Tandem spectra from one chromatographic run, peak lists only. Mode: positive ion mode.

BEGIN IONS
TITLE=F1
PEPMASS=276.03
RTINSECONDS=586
151.98 103
164.06 92
234.25 220
234.87 999
240.92 137
252.83 118
257.08 69
258.16 100
259.03 527
267.81 116
END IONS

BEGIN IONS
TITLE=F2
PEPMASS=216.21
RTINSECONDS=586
109.09 90
170.96 109
171.47 70
174.92 883
195.61 137
197.97 999
198.95 228
204.35 60
206.44 159
216.02 592
END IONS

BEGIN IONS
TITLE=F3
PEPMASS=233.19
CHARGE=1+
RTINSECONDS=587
188.05 167
189.08 999
192.85 53
199.02 76
215.80 38
217.04 239
END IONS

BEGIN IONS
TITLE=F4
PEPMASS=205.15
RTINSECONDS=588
118.13 210
118.94 213
122.92 306
149.15 161
161.20 355
163.01 188
164.07 186
176.98 295
186.99 999
205.15 414
END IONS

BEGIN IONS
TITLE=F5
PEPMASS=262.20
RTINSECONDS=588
167.20 245
184.99 289
199.04 446
218.87 160
220.01 999
220.81 400
227.15 188
244.15 194
244.94 433
262.05 211
END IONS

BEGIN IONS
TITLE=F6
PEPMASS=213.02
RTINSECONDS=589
88.00 221
93.92 542
119.03 536
152.94 149
166.79 999
171.86 207
180.96 287
195.15 985
196.11 238
213.12 273
END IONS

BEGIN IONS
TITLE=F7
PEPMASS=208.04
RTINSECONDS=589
148.04 69
149.19 101
165.94 66
166.86 999
168.29 70
180.24 67
184.91 277
186.92 58
190.33 156
208.23 155
END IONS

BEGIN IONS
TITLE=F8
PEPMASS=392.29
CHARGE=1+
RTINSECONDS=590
148.95 999
149.94 444
166.89 343
167.91 93
260.35 81
260.99 43
261.66 70
278.98 257
279.95 314
356.08 40
END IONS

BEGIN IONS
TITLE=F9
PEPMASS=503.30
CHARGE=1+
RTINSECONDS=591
177.08 751
264.92 681
283.05 307
309.24 411
353.20 532
397.06 387
414.95 999
456.94 322
459.29 602
485.00 523
END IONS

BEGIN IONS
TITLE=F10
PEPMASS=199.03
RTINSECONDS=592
68.91 338
80.92 317
82.93 693
94.91 347
96.94 774
106.99 399
110.99 337
121.03 346
157.97 841
199.09 999
END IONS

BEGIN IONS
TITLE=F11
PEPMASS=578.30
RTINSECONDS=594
341.05 276
413.34 258
497.90 390
505.99 275
529.23 999
542.23 379
543.43 891
559.54 369
560.48 271
568.63 324
END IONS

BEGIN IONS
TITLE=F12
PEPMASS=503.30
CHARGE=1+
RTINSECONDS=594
221.66 84
304.26 79
398.16 192
411.44 140
441.14 292
451.54 92
460.29 104
471.79 149
486.08 247
487.10 999
END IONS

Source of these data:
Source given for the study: sea water
Instrument: TSQ Vantage (Thermo Scientific)
Method: reverse phase LC, TSQ Vantage SRM, ESI
Setting: coastal bay, surface water
Material: surface seawater
Title: MetaboLights MTBLS293 - GNPS Metabolites from surface seawater collected in Narragansett Bay
Keywords: sea water
